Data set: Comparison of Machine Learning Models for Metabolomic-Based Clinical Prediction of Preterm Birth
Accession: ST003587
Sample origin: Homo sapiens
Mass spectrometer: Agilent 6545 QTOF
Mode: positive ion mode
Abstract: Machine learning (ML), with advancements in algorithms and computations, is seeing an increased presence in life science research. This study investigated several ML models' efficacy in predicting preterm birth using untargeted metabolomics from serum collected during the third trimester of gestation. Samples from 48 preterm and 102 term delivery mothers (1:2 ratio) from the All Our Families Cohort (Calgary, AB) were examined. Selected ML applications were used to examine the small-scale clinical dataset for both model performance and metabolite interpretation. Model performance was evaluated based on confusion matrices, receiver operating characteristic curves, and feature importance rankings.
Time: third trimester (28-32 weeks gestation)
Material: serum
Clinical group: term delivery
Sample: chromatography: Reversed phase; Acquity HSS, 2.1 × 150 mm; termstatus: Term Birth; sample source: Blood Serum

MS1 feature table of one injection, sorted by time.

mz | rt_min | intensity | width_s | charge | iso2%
214.918 | 7.30 | 3.1e2 | 3 | - | -
389.249 | 7.31 | 6.1e2 | 11 | - | -
265.177 | 7.31 | 5.5e2 | 10 | - | -
433.275 | 7.31 | 4.5e2 | 8 | - | -
90.976 | 7.31 | 2.8e2 | 5 | - | -
110.008 | 7.31 | 2.6e2 | 4 | - | -
130.159 | 7.34 | 3.8e2 | 20 | - | -
213.146 | 7.34 | 9.1e2 | 5 | - | -
69.495 | 7.35 | 4.1e2 | 7 | - | -
159.554 | 7.35 | 3.9e2 | 3 | - | -
351.177 | 7.35 | 3.8e2 | 10 | - | -
317.279 | 7.35 | 3.4e2 | 4 | - | -
378.152 | 7.35 | 3.1e2 | 1 | - | -
239.127 | 7.35 | 1.0e3 | 5 | - | -
167.143 | 7.35 | 3.3e2 | 2 | - | -
163.075 | 7.36 | 1.0e3 | 4 | - | -
390.249 | 7.36 | 3.0e2 | 2 | - | -
105.033 | 7.37 | 3.8e2 | 3 | - | -
477.300 | 7.37 | 3.1e2 | 5 | - | -
265.141 | 7.37 | 3.0e2 | 4 | - | -
167.013 | 7.37 | 2.8e2 | 6 | - | -
124.087 | 7.38 | 3.5e2 | 4 | - | -
271.049 | 7.38 | 3.2e2 | 2 | - | -
177.006 | 7.38 | 2.9e2 | 1 | - | -
158.002 | 7.38 | 3.4e2 | 13 | - | -
103.955 | 7.40 | 2.9e2 | 6 | - | -
122.097 | 7.40 | 2.7e2 | 3 | - | -
278.172 | 7.41 | 3.2e2 | 3 | - | -
150.573 | 7.42 | 3.2e2 | 3 | - | -
301.284 | 7.42 | 1.1e3 | 3 | - | -
309.128 | 7.42 | 1.1e3 | 3 | - | -
109.101 | 7.42 | 6.9e2 | 5 | - | -
369.187 | 7.42 | 5.2e2 | 10 | - | -
367.172 | 7.42 | 3.2e2 | 6 | - | -
190.000 | 7.43 | 6.2e2 | 4 | - | -
230.144 | 7.43 | 5.4e2 | 3 | - | -
240.130 | 7.43 | 5.4e2 | 3 | - | -
112.991 | 7.43 | 5.1e2 | 5 | - | -
151.567 | 7.43 | 4.6e2 | 4 | - | -
364.117 | 7.43 | 4.4e2 | 2 | - | -
325.092 | 7.43 | 4.3e2 | 3 | - | -
461.268 | 7.43 | 4.1e2 | 2 | - | -
388.088 | 7.43 | 4.0e2 | 4 | - | -
307.151 | 7.43 | 3.9e2 | 8 | - | -
257.106 | 7.43 | 3.6e2 | 3 | - | -
281.134 | 7.43 | 3.2e2 | 2 | - | -
373.664 | 7.43 | 3.0e2 | 1 | - | -
319.082 | 7.44 | 9.8e2 | 4 | - | -
371.097 | 7.44 | 7.5e2 | 5 | - | -
511.233 | 7.44 | 6.0e2 | 3 | - | -
129.057 | 7.44 | 5.4e2 | 5 | - | -
365.124 | 7.44 | 5.2e2 | 2 | - | -
275.116 | 7.44 | 4.9e2 | 2 | - | -
237.109 | 7.44 | 4.5e2 | 3 | - | -
355.193 | 7.44 | 4.1e2 | 2 | - | -
183.069 | 7.44 | 3.5e2 | 3 | - | -
374.166 | 7.44 | 2.9e2 | 2 | - | -
251.125 | 7.44 | 6.4e2 | 5 | - | -
178.070 | 7.44 | 3.2e2 | 3 | - | -
266.173 | 7.44 | 3.2e2 | 5 | - | -
313.096 | 7.45 | 6.1e2 | 4 | - | -
175.080 | 7.45 | 6.1e2 | 6 | - | -
279.156 | 7.45 | 4.8e2 | 4 | - | -
309.166 | 7.45 | 4.4e2 | 23 | - | -
288.289 | 7.45 | 3.8e2 | 2 | - | -
460.300 | 7.45 | 3.3e2 | 4 | - | -
235.130 | 7.45 | 3.0e2 | 4 | - | -
365.192 | 7.45 | 2.6e2 | 3 | - | -
293.172 | 7.46 | 6.3e2 | 9 | - | -
245.115 | 7.46 | 6.1e2 | 3 | - | -
87.924 | 7.46 | 2.8e2 | 4 | - | -
385.182 | 7.49 | 6.5e2 | 11 | - | -
313.198 | 7.49 | 5.3e2 | 7 | - | -
69.495 | 7.49 | 2.8e2 | 3 | - | -
90.976 | 7.50 | 3.2e2 | 12 | - | -
293.135 | 7.50 | 4.1e2 | 7 | - | -
284.155 | 7.51 | 7.3e2 | 4 | - | -
311.145 | 7.51 | 4.4e2 | 14 | - | -
237.146 | 7.51 | 7.1e2 | 5 | - | -
177.007 | 7.52 | 2.8e2 | 4 | - | -
247.130 | 7.52 | 3.4e2 | 4 | - | -
211.130 | 7.54 | 4.9e2 | 5 | - | -
249.146 | 7.55 | 3.0e2 | 1 | - | -
337.161 | 7.56 | 3.5e2 | 3 | - | -
69.495 | 7.56 | 2.9e2 | 4 | - | -
418.253 | 7.56 | 4.9e2 | 10 | - | -
506.305 | 7.56 | 3.6e2 | 7 | - | -
367.209 | 7.56 | 3.2e2 | 2 | - | -
295.151 | 7.56 | 2.6e2 | 1 | - | -
484.293 | 7.57 | 4.5e2 | 9 | - | -
124.964 | 7.57 | 2.9e2 | 5 | - | -
207.135 | 7.57 | 1.1e3 | 6 | - | -
259.093 | 7.57 | 8.2e2 | 3 | - | -
272.258 | 7.57 | 5.4e2 | 3 | - | -
396.240 | 7.57 | 4.4e2 | 12 | - | -
440.266 | 7.58 | 5.8e2 | 11 | - | -
122.097 | 7.58 | 3.8e2 | 9 | - | -
104.008 | 7.58 | 2.4e2 | 2 | - | -
158.154 | 7.59 | 5.5e2 | 4 | - | -
462.279 | 7.59 | 4.2e2 | 11 | - | -
